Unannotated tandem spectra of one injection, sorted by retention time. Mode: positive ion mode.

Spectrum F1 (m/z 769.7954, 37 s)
116.0706 = 10.35; 121.0276 = 11.96; 126.0549 = 17.24; 127.0580 = 12.65; 138.0534 = 23.68; 149.0253 = 11.96; 167.0343 = 37.70; 168.0633 = 19.54; 169.0707 = 11.27; 178.0470 = 14.94; 179.0354 = 24.13; 186.0751 = 22.99; 188.0768 = 10.11; 196.0610 = 13.33; 197.0431 = 24.37; 198.0439 = 14.03; 199.1098 = 13.10; 200.1101 = 16.32; 204.0882 = 43.90; 215.0517 = 20.00; 238.0702 = 12.41; 256.0817 = 16.78; 274.0927 = 100.00; 275.0934 = 21.84; 276.1016 = 10.80; 292.1000 = 42.07; 293.1064 = 12.65; 313.0849 = 10.11; 366.1407 = 15.64; 369.1711 = 12.65; 405.1654 = 12.88; 405.1989 = 63.43; 555.2476 = 10.35; 591.2618 = 23.22; 622.0199 = 13.10; 657.2381 = 15.86

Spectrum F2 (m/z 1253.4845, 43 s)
121.0265 = 3.32; 126.0542 = 14.05; 138.0555 = 5.85; 167.0331 = 3.39; 168.0645 = 6.93; 186.0753 = 22.99; 189.0876 = 11.03; 190.0898 = 3.17; 197.0424 = 3.13; 204.0866 = 100.00; 205.0889 = 8.53; 215.0529 = 3.24; 274.0920 = 65.19; 275.0958 = 7.45; 288.1498 = 4.77; 292.1029 = 44.12; 293.1083 = 4.84; 306.1656 = 28.27; 307.1684 = 5.63; 348.1049 = 7.30; 352.1248 = 4.66; 366.1404 = 14.53; 367.1451 = 5.66; 495.1815 = 40.99; 496.1857 = 11.33; 509.2407 = 14.60; 510.2485 = 7.38; 657.2326 = 10.77; 658.2346 = 3.46; 800.3395 = 22.20; 801.3410 = 8.72; 948.3266 = 13.49; 949.3287 = 5.70; 962.3905 = 10.25; 963.4077 = 4.69; 1253.4884 = 12.34

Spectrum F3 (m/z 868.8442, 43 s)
123.0435 = 6.56; 126.0537 = 8.54; 138.0548 = 6.56; 151.0401 = 6.56; 167.0349 = 32.08; 168.0661 = 8.86; 179.0331 = 9.06; 186.0756 = 12.82; 196.0612 = 7.29; 197.0451 = 24.38; 199.0513 = 6.25; 199.1082 = 6.04; 204.0852 = 33.33; 214.0706 = 7.81; 215.0560 = 8.33; 217.1174 = 18.54; 256.0796 = 12.08; 274.0922 = 100.00; 275.0957 = 11.98; 292.1010 = 32.50; 293.1087 = 7.50; 318.1685 = 10.10; 348.1036 = 14.06; 366.1374 = 12.82; 385.1760 = 7.50; 472.1905 = 6.46; 555.2370 = 25.73; 556.2438 = 10.00; 573.2505 = 25.83; 574.2527 = 12.50; 603.2958 = 23.12; 604.3113 = 6.25; 657.2404 = 6.15; 789.3585 = 27.61; 790.3646 = 18.13; 791.3713 = 7.81

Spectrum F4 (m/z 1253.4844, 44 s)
126.0543 = 10.36; 138.0545 = 5.32; 144.0643 = 4.13; 167.0341 = 4.75; 168.0638 = 6.86; 179.0309 = 3.80; 186.0767 = 32.01; 189.0856 = 14.64; 197.0433 = 3.86; 204.0859 = 100.00; 205.0923 = 7.48; 256.0805 = 4.99; 274.0918 = 70.41; 275.0948 = 8.70; 288.1558 = 7.90; 292.1021 = 51.17; 293.1070 = 7.54; 306.1647 = 40.06; 307.1671 = 5.35; 348.1057 = 8.91; 352.1196 = 4.13; 366.1384 = 17.22; 459.1623 = 4.63; 495.1805 = 46.63; 496.1833 = 14.61; 509.2435 = 22.78; 510.2479 = 7.90; 657.2331 = 17.58; 658.2374 = 3.71; 800.3375 = 21.95; 801.3463 = 5.44; 948.3255 = 8.50; 949.3290 = 4.07; 962.3887 = 9.30; 963.3940 = 3.65; 1253.4795 = 10.13

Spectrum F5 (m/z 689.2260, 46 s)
86.0903 = 1.20; 113.0247 = 2.16; 126.0503 = 1.62; 126.0778 = 7.95; 128.0452 = 7.79; 131.0309 = 2.22; 137.0668 = 2.91; 141.0186 = 5.94; 144.0640 = 1.31; 151.0391 = 1.00; 154.0620 = 1.23; 159.0271 = 3.55; 167.0362 = 1.56; 168.0679 = 1.62; 169.0662 = 1.00; 172.0715 = 92.09; 173.0745 = 5.58; 179.0859 = 1.12; 182.0427 = 1.18; 186.0775 = 1.49; 201.1256 = 1.04; 204.0881 = 2.80; 209.0952 = 1.06; 215.0527 = 1.35; 219.1366 = 1.18; 229.1199 = 1.00; 256.0836 = 1.29; 274.0926 = 3.82; 292.1036 = 1.91; 348.1024 = 100.00; 349.1045 = 13.92; 350.1078 = 4.84; 381.1792 = 1.04; 399.1844 = 1.45; 435.2083 = 3.20; 436.1985 = 1.18

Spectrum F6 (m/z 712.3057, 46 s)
116.0697 = 6.51; 121.0289 = 14.84; 126.0549 = 6.76; 150.0522 = 14.51; 151.0403 = 8.33; 167.0352 = 22.09; 168.0363 = 8.74; 168.0627 = 7.83; 172.0718 = 14.84; 175.1169 = 8.08; 178.0501 = 8.58; 179.0360 = 10.30; 186.0751 = 14.84; 197.0441 = 22.84; 198.0482 = 7.92; 204.0882 = 23.66; 214.0699 = 21.77; 215.0542 = 13.53; 232.0811 = 11.54; 256.0813 = 8.33; 257.0883 = 7.09; 259.1360 = 9.97; 274.0916 = 100.00; 275.0930 = 14.26; 292.1003 = 28.86; 324.1344 = 11.46; 325.1456 = 6.43; 348.1065 = 8.49; 364.1082 = 6.68; 366.1389 = 7.42; 476.2813 = 48.88; 477.2841 = 13.60; 478.2425 = 7.92; 679.3607 = 56.74; 680.3566 = 17.55; 681.3655 = 8.74

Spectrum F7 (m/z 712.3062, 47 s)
116.0692 = 6.00; 121.0278 = 15.06; 126.0557 = 10.86; 138.0541 = 14.54; 151.0376 = 10.27; 166.0468 = 11.20; 167.0338 = 46.46; 172.0568 = 6.00; 175.1187 = 11.60; 179.0339 = 17.66; 182.0456 = 8.00; 186.0759 = 16.87; 196.0615 = 9.80; 197.0438 = 40.26; 201.1238 = 8.73; 204.0854 = 26.86; 214.0691 = 9.74; 215.0559 = 14.27; 232.0814 = 8.87; 256.0789 = 13.46; 259.1388 = 11.54; 272.1217 = 7.46; 274.0922 = 100.00; 275.0949 = 8.40; 276.0982 = 8.53; 292.1023 = 28.20; 293.1045 = 5.47; 343.1656 = 5.13; 348.1018 = 8.94; 476.2828 = 46.61; 477.2841 = 11.87; 478.2595 = 6.80; 479.2532 = 5.13; 679.3606 = 85.21; 680.3598 = 32.01; 681.3588 = 7.73

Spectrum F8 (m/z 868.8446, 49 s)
121.0289 = 7.51; 126.0539 = 4.14; 138.0541 = 7.01; 151.0409 = 4.84; 166.0487 = 5.70; 167.0348 = 13.11; 168.0648 = 10.08; 171.1136 = 4.84; 179.0336 = 8.12; 186.0736 = 9.94; 197.0437 = 15.43; 204.0851 = 24.30; 214.0710 = 11.95; 215.0551 = 10.28; 217.1189 = 14.37; 256.0799 = 13.16; 274.0917 = 100.00; 275.0963 = 9.99; 292.1009 = 24.00; 293.1076 = 5.25; 366.1365 = 6.35; 369.1806 = 6.40; 385.1734 = 6.20; 387.1876 = 6.81; 495.1852 = 6.30; 537.2356 = 4.34; 555.2381 = 16.54; 556.2428 = 7.51; 573.2498 = 24.21; 574.2554 = 6.66; 603.2976 = 9.12; 604.2972 = 5.90; 622.0242 = 4.44; 789.3639 = 26.27; 790.3678 = 7.87; 791.3689 = 4.34

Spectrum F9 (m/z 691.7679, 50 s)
121.0266 = 21.86; 122.0315 = 8.76; 126.0541 = 29.10; 128.0424 = 7.90; 138.0548 = 33.45; 144.0645 = 16.35; 167.0341 = 37.67; 168.0631 = 10.06; 172.0704 = 12.77; 178.0497 = 11.15; 179.0345 = 15.37; 182.0426 = 8.66; 186.0748 = 25.32; 196.0623 = 11.90; 197.0434 = 16.46; 201.1232 = 18.40; 204.0864 = 63.18; 205.0899 = 8.44; 214.0704 = 8.87; 215.0536 = 12.34; 217.1197 = 7.25; 219.1346 = 30.30; 232.0812 = 9.74; 256.0813 = 12.66; 274.0909 = 100.00; 275.0931 = 15.80; 292.1027 = 22.95; 300.1163 = 11.58; 306.1630 = 7.25; 318.1292 = 7.79; 349.1083 = 9.42; 381.1787 = 13.53; 399.1865 = 17.86; 435.2069 = 25.44; 436.2107 = 10.17; 495.1851 = 12.45

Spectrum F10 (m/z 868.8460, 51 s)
121.0277 = 11.33; 126.0548 = 5.36; 138.0557 = 9.40; 167.0334 = 20.80; 168.0674 = 8.48; 178.0510 = 4.45; 179.0338 = 7.77; 186.0750 = 11.74; 196.0608 = 7.06; 197.0437 = 20.12; 204.0858 = 20.76; 214.0706 = 6.79; 215.0543 = 10.62; 217.1192 = 22.97; 232.0828 = 5.67; 256.0832 = 7.94; 274.0919 = 100.00; 275.0945 = 23.24; 292.1017 = 28.10; 318.1666 = 7.13; 366.1396 = 5.94; 369.1753 = 6.07; 385.1717 = 6.51; 387.1873 = 5.02; 495.1780 = 4.51; 537.2302 = 4.75; 555.2404 = 21.64; 556.2462 = 7.67; 573.2480 = 26.12; 574.2547 = 9.44; 603.2975 = 14.76; 604.3024 = 5.16; 657.2275 = 4.61; 789.3629 = 28.71; 790.3600 = 12.35; 791.3649 = 4.55

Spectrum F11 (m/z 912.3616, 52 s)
121.0275 = 4.62; 126.0534 = 7.57; 138.0550 = 5.69; 151.0387 = 3.85; 166.0528 = 8.35; 167.0343 = 13.10; 168.0663 = 4.13; 178.0505 = 4.05; 179.0336 = 6.02; 186.0770 = 13.29; 197.0452 = 15.88; 199.1072 = 6.84; 204.0874 = 19.40; 214.0708 = 6.05; 215.0540 = 5.73; 217.1189 = 7.98; 232.0763 = 6.05; 256.0804 = 9.82; 274.0916 = 100.00; 275.0951 = 17.55; 292.1023 = 35.42; 293.1052 = 4.62; 318.1685 = 5.56; 366.1375 = 6.05; 369.1739 = 4.91; 472.2009 = 3.85; 495.1814 = 4.21; 603.3009 = 12.15; 624.2598 = 9.66; 642.2714 = 15.05; 643.2744 = 4.79; 660.2847 = 24.34; 661.2930 = 9.45; 876.3945 = 21.48; 877.3986 = 16.86; 878.3973 = 6.59

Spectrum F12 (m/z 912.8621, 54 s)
121.0274 = 5.60; 126.0535 = 6.99; 138.0547 = 4.19; 144.0659 = 4.14; 166.0492 = 4.38; 167.0329 = 16.35; 168.0361 = 4.19; 168.0647 = 5.44; 179.0347 = 9.68; 186.0746 = 10.62; 196.0598 = 9.75; 197.0438 = 13.51; 199.1070 = 3.96; 204.0865 = 17.64; 214.0710 = 5.04; 215.0557 = 7.93; 217.1165 = 10.19; 232.0800 = 6.83; 238.0737 = 6.48; 256.0818 = 13.94; 274.0915 = 100.00; 275.0941 = 14.78; 292.1020 = 33.15; 293.1065 = 5.13; 369.1741 = 4.35; 387.1870 = 4.10; 472.2032 = 5.23; 603.2957 = 10.76; 604.3027 = 4.45; 624.2546 = 4.47; 642.2711 = 13.13; 660.2838 = 31.27; 661.2851 = 5.86; 876.3916 = 24.04; 877.3948 = 13.54; 878.4004 = 6.67

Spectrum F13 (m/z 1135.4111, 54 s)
121.0275 = 7.14; 126.0539 = 13.15; 138.0549 = 34.94; 144.0651 = 5.11; 151.0391 = 5.22; 167.0333 = 11.98; 168.0410 = 4.53; 168.0653 = 33.81; 179.0313 = 6.39; 186.0760 = 15.44; 196.0602 = 6.87; 197.0445 = 6.60; 204.0865 = 100.00; 205.0900 = 7.78; 206.0883 = 4.85; 215.0539 = 7.82; 232.0768 = 8.73; 256.0799 = 7.45; 274.0911 = 88.67; 275.0970 = 14.11; 276.0966 = 5.80; 292.1016 = 46.66; 293.1103 = 8.15; 294.1083 = 5.11; 366.1377 = 72.75; 367.1413 = 13.37; 368.1435 = 4.79; 528.1929 = 13.37; 631.2588 = 5.16; 657.2311 = 14.97; 658.2353 = 9.11; 690.2476 = 6.66; 755.2797 = 6.18; 857.3124 = 11.24; 874.3431 = 4.74; 1077.4084 = 8.15

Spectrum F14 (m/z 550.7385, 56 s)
94.0718 = 10.00; 110.0607 = 14.31; 120.0835 = 11.55; 121.0279 = 27.76; 126.0546 = 15.00; 138.0546 = 22.24; 144.0663 = 9.66; 147.0784 = 10.00; 150.0530 = 13.45; 151.0393 = 23.62; 167.0349 = 18.80; 178.0517 = 13.79; 179.0321 = 9.66; 182.0427 = 14.31; 184.1085 = 12.07; 185.0914 = 25.85; 186.0760 = 29.49; 187.0761 = 11.38; 196.0586 = 15.00; 197.0417 = 22.07; 203.1174 = 11.55; 204.0866 = 19.65; 212.1046 = 17.42; 214.0658 = 12.93; 215.0998 = 10.00; 215.1381 = 100.00; 216.0986 = 11.90; 226.0732 = 12.59; 230.1132 = 20.00; 232.0807 = 16.72; 233.0816 = 9.83; 234.0986 = 10.69; 274.0902 = 41.21; 292.1024 = 10.69; 426.2337 = 17.76; 444.2457 = 27.59

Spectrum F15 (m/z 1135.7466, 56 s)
125.0257 = 5.58; 126.0551 = 14.55; 138.0540 = 31.13; 166.0502 = 6.30; 167.0330 = 16.65; 168.0663 = 37.11; 169.0676 = 5.58; 186.0746 = 14.55; 187.0772 = 7.20; 196.0598 = 5.66; 197.0460 = 16.25; 204.0872 = 86.28; 205.0900 = 6.55; 256.0799 = 7.20; 274.0918 = 100.00; 275.0951 = 13.34; 276.0930 = 5.50; 292.1007 = 43.02; 293.1064 = 10.27; 366.1385 = 62.16; 367.1408 = 8.33; 405.1545 = 5.42; 495.1979 = 5.50; 528.1947 = 12.29; 554.2197 = 8.73; 625.2679 = 6.23; 657.2361 = 32.01; 658.2374 = 15.11; 670.2483 = 5.90; 839.3281 = 6.47; 852.2849 = 7.35; 857.3112 = 10.02; 858.3130 = 6.47; 874.3370 = 6.87; 877.4001 = 5.74; 1077.4211 = 6.47

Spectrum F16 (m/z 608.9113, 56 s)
121.0280 = 45.26; 126.0544 = 44.04; 136.0400 = 24.28; 138.0529 = 14.61; 144.0627 = 19.34; 145.0584 = 18.31; 154.0532 = 11.11; 166.0359 = 13.99; 167.0347 = 47.95; 168.0424 = 13.99; 171.1104 = 13.57; 172.0587 = 24.49; 179.0334 = 23.46; 180.0400 = 11.73; 183.0759 = 12.35; 184.0596 = 18.52; 186.0778 = 21.61; 187.0681 = 11.52; 196.0604 = 21.40; 197.0422 = 41.16; 198.0450 = 13.17; 199.1054 = 17.29; 204.0889 = 27.37; 214.0687 = 20.98; 215.0558 = 16.87; 217.1182 = 27.15; 274.0924 = 100.00; 275.0937 = 26.12; 276.0926 = 11.73; 286.1424 = 11.73; 292.1007 = 22.84; 318.1628 = 11.52; 351.1613 = 12.14; 369.1760 = 16.66; 531.2394 = 16.66; 603.2981 = 19.14

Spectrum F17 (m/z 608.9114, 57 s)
98.0630 = 11.33; 116.0684 = 16.26; 121.0297 = 25.12; 126.0569 = 22.17; 144.0637 = 13.55; 151.0386 = 16.50; 154.0471 = 13.31; 167.0356 = 18.23; 168.0668 = 12.32; 169.0416 = 12.81; 172.0605 = 13.05; 178.0482 = 14.28; 179.0332 = 30.54; 181.0967 = 11.58; 182.1034 = 15.52; 184.0593 = 11.33; 187.0738 = 12.32; 196.0631 = 21.92; 197.0460 = 25.85; 199.1110 = 16.26; 204.0853 = 17.24; 214.0724 = 19.46; 217.1170 = 22.90; 232.0812 = 24.63; 238.0771 = 16.02; 250.1202 = 11.58; 256.0852 = 20.94; 268.1273 = 11.82; 274.0916 = 100.00; 275.0982 = 11.82; 292.1023 = 25.61; 318.1644 = 13.55; 341.1791 = 11.82; 369.1720 = 16.75; 383.1356 = 11.33; 387.1954 = 20.20

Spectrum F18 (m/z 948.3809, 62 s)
121.0288 = 10.17; 126.0570 = 11.18; 138.0562 = 13.38; 144.0656 = 12.06; 167.0337 = 17.04; 168.0399 = 9.07; 186.0769 = 11.06; 196.0625 = 6.30; 197.0442 = 13.94; 199.1094 = 8.18; 204.0869 = 41.04; 205.0860 = 6.41; 214.0676 = 6.20; 215.0562 = 12.61; 217.1223 = 13.72; 232.0775 = 12.39; 233.0890 = 6.75; 256.0797 = 14.82; 274.0916 = 100.00; 275.0947 = 23.67; 292.1024 = 24.34; 293.1089 = 10.29; 318.1633 = 6.63; 345.1372 = 10.40; 366.1345 = 10.51; 377.1912 = 6.30; 449.2119 = 6.97; 495.1770 = 8.40; 533.2252 = 6.97; 543.2390 = 7.52; 603.2968 = 12.28; 604.2925 = 5.75; 695.3049 = 6.75; 696.3073 = 8.52; 731.3160 = 17.48; 732.3219 = 11.72

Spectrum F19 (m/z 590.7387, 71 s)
83.0504 = 9.30; 85.0311 = 9.55; 98.0630 = 8.80; 120.0669 = 10.05; 121.0275 = 37.43; 124.0777 = 9.05; 126.0539 = 26.39; 138.0531 = 22.86; 139.0442 = 15.08; 150.0571 = 11.56; 155.0703 = 18.35; 167.0347 = 29.15; 168.0623 = 9.80; 169.0521 = 10.30; 172.0627 = 15.08; 179.0334 = 10.30; 184.0616 = 13.32; 185.0453 = 10.05; 186.0771 = 22.61; 187.0336 = 9.55; 196.0558 = 16.33; 197.0442 = 55.76; 199.1045 = 11.81; 202.0800 = 10.05; 204.0865 = 41.21; 214.0718 = 20.35; 215.0564 = 21.61; 232.0860 = 17.59; 233.1463 = 12.56; 256.0622 = 15.08; 274.0912 = 100.00; 292.1030 = 11.56; 293.1069 = 12.31; 357.2051 = 9.05; 367.1569 = 11.81; 448.7098 = 9.05

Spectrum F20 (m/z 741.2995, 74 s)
96.0333 = 9.69; 100.0741 = 13.07; 121.0280 = 15.26; 122.0322 = 11.62; 123.0477 = 12.11; 126.0545 = 14.04; 144.1018 = 14.28; 154.0519 = 15.98; 167.0341 = 24.94; 179.0395 = 10.17; 189.0866 = 15.26; 196.0612 = 15.26; 197.0464 = 17.92; 201.1259 = 13.56; 204.0861 = 44.56; 214.0747 = 12.59; 215.0434 = 13.81; 229.1183 = 12.11; 238.0763 = 9.69; 253.9886 = 10.89; 274.0914 = 100.00; 275.0924 = 16.94; 288.1567 = 12.35; 292.1039 = 49.88; 297.0380 = 8.96; 306.1665 = 27.37; 314.0851 = 13.07; 316.1053 = 20.09; 316.1538 = 12.35; 358.1558 = 8.96; 399.1929 = 21.79; 432.1774 = 11.14; 450.0521 = 10.41; 534.2621 = 38.26; 535.2839 = 15.73; 695.2161 = 10.17

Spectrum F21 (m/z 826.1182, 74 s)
115.0430 = 1.74; 135.0645 = 2.00; 140.0484 = 2.27; 144.0797 = 1.85; 145.0842 = 2.11; 146.0597 = 5.22; 159.0900 = 3.38; 168.0656 = 2.22; 170.0611 = 2.69; 180.0795 = 1.74; 184.9672 = 1.69; 186.0746 = 1.79; 188.0362 = 2.00; 188.0706 = 46.51; 189.0719 = 3.38; 203.0542 = 2.06; 204.0881 = 10.60; 205.0990 = 13.45; 206.0974 = 2.32; 207.1044 = 2.58; 219.0709 = 2.00; 249.1058 = 2.00; 270.1439 = 2.16; 274.0867 = 1.74; 320.1592 = 1.85; 405.6594 = 1.74; 476.1474 = 1.74; 528.3264 = 1.74; 540.0049 = 5.06; 591.7850 = 2.00; 621.9244 = 4.75; 622.0295 = 100.00; 623.0298 = 16.35; 624.0202 = 2.11; 625.1400 = 1.79; 633.7131 = 1.95

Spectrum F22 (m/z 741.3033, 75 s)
100.0752 = 16.99; 113.0355 = 9.49; 121.0279 = 10.60; 123.0465 = 9.27; 126.0531 = 13.90; 144.1001 = 15.45; 151.0479 = 15.67; 167.0309 = 25.39; 178.0517 = 14.79; 180.0409 = 13.02; 184.0531 = 9.05; 186.0792 = 10.38; 189.0890 = 16.77; 197.0447 = 27.15; 201.1256 = 11.04; 204.0871 = 20.53; 214.0683 = 20.75; 215.0599 = 23.40; 227.0811 = 9.05; 229.1162 = 14.12; 241.1213 = 9.27; 257.9939 = 8.83; 260.0222 = 8.83; 270.8416 = 11.26; 274.0919 = 100.00; 275.0917 = 12.59; 292.0348 = 8.83; 292.1025 = 14.12; 306.1657 = 13.90; 316.1517 = 13.90; 399.1892 = 14.12; 417.2040 = 12.59; 516.2682 = 13.02; 534.2781 = 29.81; 535.2719 = 12.81; 571.2094 = 9.71

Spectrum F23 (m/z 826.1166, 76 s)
96.0424 = 1.91; 132.0829 = 2.08; 138.0561 = 2.81; 146.0602 = 2.81; 150.0651 = 1.91; 159.0942 = 3.43; 175.0850 = 1.91; 187.0882 = 1.97; 188.0704 = 55.71; 189.0732 = 4.72; 197.0371 = 2.92; 203.0486 = 1.91; 204.0885 = 3.54; 205.0684 = 2.19; 205.0981 = 13.60; 206.0770 = 2.25; 224.0537 = 2.47; 256.0431 = 1.97; 274.0891 = 2.14; 275.0907 = 2.25; 311.9584 = 1.91; 314.0875 = 3.49; 316.0996 = 2.98; 355.1309 = 2.53; 366.1161 = 1.91; 428.0932 = 1.97; 467.2169 = 1.91; 497.6778 = 1.86; 504.7396 = 1.86; 540.0007 = 2.98; 594.6034 = 2.08; 598.1924 = 1.97; 621.8956 = 2.64; 622.0280 = 100.00; 623.0305 = 12.42; 624.0314 = 4.67

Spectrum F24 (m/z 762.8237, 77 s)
121.0288 = 14.86; 146.0453 = 6.99; 152.0746 = 7.87; 166.0538 = 10.14; 167.0368 = 10.84; 168.0404 = 6.99; 173.1296 = 9.09; 179.0367 = 12.94; 186.0740 = 8.74; 193.8348 = 7.52; 194.0872 = 11.89; 196.0679 = 10.14; 197.0443 = 15.91; 201.1241 = 6.82; 204.0866 = 17.65; 215.0544 = 13.11; 229.1126 = 9.97; 238.0699 = 9.79; 260.1212 = 7.17; 270.1543 = 8.04; 272.1687 = 6.99; 274.0932 = 100.00; 275.0930 = 11.54; 292.1014 = 14.16; 293.1051 = 8.74; 316.1085 = 13.81; 366.1390 = 10.14; 377.2115 = 9.09; 399.1683 = 8.39; 442.2323 = 7.34; 460.2398 = 8.04; 498.2155 = 7.52; 528.1986 = 9.44; 541.2933 = 10.49; 577.3173 = 22.03; 578.3171 = 9.61

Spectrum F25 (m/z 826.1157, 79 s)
101.0734 = 2.06; 126.0558 = 2.36; 132.0791 = 1.81; 138.0558 = 2.01; 144.0795 = 1.76; 146.0592 = 8.18; 188.0139 = 1.71; 188.0709 = 37.21; 189.0746 = 8.29; 204.0862 = 2.21; 205.0962 = 13.61; 273.1176 = 1.81; 274.0934 = 3.97; 292.0689 = 1.86; 292.1045 = 1.66; 366.1528 = 2.66; 373.9573 = 1.81; 382.0763 = 1.81; 414.2679 = 1.66; 477.9484 = 1.66; 477.9968 = 2.11; 495.1458 = 1.66; 540.0026 = 2.91; 619.1799 = 1.66; 621.9321 = 6.28; 622.0274 = 100.00; 622.1213 = 1.96; 622.2428 = 2.76; 622.9707 = 4.52; 623.0281 = 15.11; 624.0248 = 4.37; 645.7512 = 1.76; 663.1377 = 2.01; 674.7104 = 1.81; 675.8230 = 1.81; 685.0432 = 2.01

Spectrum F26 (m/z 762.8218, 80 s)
120.0430 = 8.54; 126.0537 = 14.48; 136.0732 = 7.38; 138.0536 = 12.73; 144.0675 = 9.70; 145.0968 = 10.57; 151.0364 = 8.39; 166.0510 = 11.43; 167.0338 = 15.62; 168.0625 = 9.12; 171.0773 = 10.71; 172.0610 = 11.58; 179.0335 = 22.29; 186.0742 = 9.70; 189.0861 = 9.70; 197.0468 = 30.83; 201.1183 = 7.67; 204.0874 = 18.24; 214.0722 = 14.04; 215.0530 = 26.64; 256.0805 = 14.33; 270.1416 = 10.85; 274.0918 = 100.00; 275.0937 = 19.68; 292.1004 = 33.01; 316.0995 = 8.83; 343.1635 = 7.53; 361.1672 = 7.53; 366.1303 = 8.69; 377.2004 = 7.24; 388.1543 = 9.99; 424.2185 = 9.41; 432.2397 = 8.39; 460.2350 = 18.81; 577.3152 = 18.81; 578.3192 = 16.06

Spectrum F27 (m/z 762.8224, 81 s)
121.0283 = 18.05; 126.0561 = 26.25; 151.0391 = 12.88; 167.0318 = 30.10; 179.0301 = 10.87; 182.0456 = 10.70; 184.0589 = 10.53; 186.0775 = 19.57; 196.0627 = 12.54; 197.0438 = 23.07; 198.0438 = 8.70; 201.1261 = 10.37; 204.0876 = 16.89; 215.0534 = 9.36; 232.0809 = 18.23; 238.0704 = 9.20; 256.0844 = 21.40; 274.0912 = 100.00; 275.0951 = 23.07; 288.1489 = 11.21; 292.1025 = 28.27; 324.1355 = 15.72; 361.1600 = 9.70; 371.1863 = 12.04; 378.2154 = 9.86; 388.1545 = 9.53; 442.2142 = 9.20; 460.2345 = 11.37; 461.2186 = 12.21; 534.2758 = 13.55; 541.2992 = 15.05; 577.3187 = 43.65; 578.2935 = 12.04; 578.3283 = 15.72; 657.2327 = 8.86; 731.3002 = 9.03

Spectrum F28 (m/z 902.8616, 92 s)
126.0547 = 18.77; 138.0529 = 41.02; 140.0626 = 9.19; 145.0491 = 43.87; 163.0597 = 51.42; 166.0877 = 8.98; 168.0635 = 36.94; 186.0771 = 50.00; 203.1017 = 38.57; 204.0858 = 100.00; 255.1154 = 12.66; 273.1216 = 8.98; 307.1071 = 10.82; 316.1744 = 9.39; 317.2032 = 12.85; 324.1351 = 9.39; 338.1477 = 14.28; 366.1382 = 24.90; 368.1263 = 11.43; 368.1922 = 28.37; 369.1993 = 13.46; 375.1520 = 10.61; 386.2025 = 15.52; 404.1509 = 9.59; 458.1919 = 14.89; 493.2496 = 10.00; 570.2812 = 11.63; 571.2699 = 22.05; 579.2644 = 9.80; 588.2985 = 27.34; 589.2885 = 18.57; 659.7728 = 10.82; 671.3149 = 10.00; 731.8278 = 10.00; 791.3717 = 46.34; 792.3796 = 27.95

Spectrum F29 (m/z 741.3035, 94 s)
106.0660 = 10.30; 121.0291 = 12.78; 126.0559 = 15.15; 144.0639 = 8.67; 167.0342 = 31.98; 175.0847 = 7.21; 178.0501 = 7.66; 179.0338 = 14.42; 186.0755 = 13.96; 189.0865 = 18.75; 196.0606 = 9.97; 197.0434 = 36.04; 201.1240 = 15.09; 204.0851 = 31.42; 214.0665 = 9.41; 215.0540 = 10.36; 217.1187 = 8.78; 219.1320 = 7.66; 229.1168 = 18.69; 232.0815 = 9.06; 256.0816 = 19.26; 274.0908 = 100.00; 275.0952 = 19.54; 288.1565 = 10.08; 292.1014 = 29.35; 293.1044 = 7.71; 306.1651 = 25.00; 316.1499 = 9.57; 324.1343 = 21.51; 325.1397 = 6.93; 368.1232 = 6.76; 399.1910 = 8.56; 417.1925 = 9.29; 528.3052 = 6.70; 534.2747 = 37.11; 535.2797 = 13.12

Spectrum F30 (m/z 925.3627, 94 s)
106.0641 = 13.10; 126.0560 = 13.21; 174.0587 = 14.95; 175.0881 = 17.44; 179.0370 = 6.43; 186.0760 = 17.49; 189.0757 = 13.04; 191.0854 = 12.16; 204.0862 = 26.42; 209.0892 = 8.28; 229.1158 = 11.07; 261.1049 = 7.65; 262.0891 = 7.48; 274.0913 = 44.14; 275.0921 = 9.16; 279.1134 = 16.16; 280.1205 = 6.95; 292.1006 = 28.78; 306.1304 = 8.11; 306.1653 = 11.07; 307.1108 = 39.58; 308.1125 = 9.74; 324.1366 = 100.00; 325.1405 = 13.67; 326.1327 = 7.07; 366.1386 = 11.99; 368.1259 = 31.57; 369.1299 = 6.95; 399.1873 = 8.63; 495.1778 = 13.56; 498.2534 = 6.72; 516.2659 = 8.75; 534.2764 = 82.23; 535.2784 = 22.66; 657.2344 = 11.18; 737.3582 = 11.30

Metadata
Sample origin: Mus musculus
Instrument: impact
Material: feces
Genotype: ApoE knockout
Study: ApoE-Knockout Mice Hypoxia Antibiotics
Accession: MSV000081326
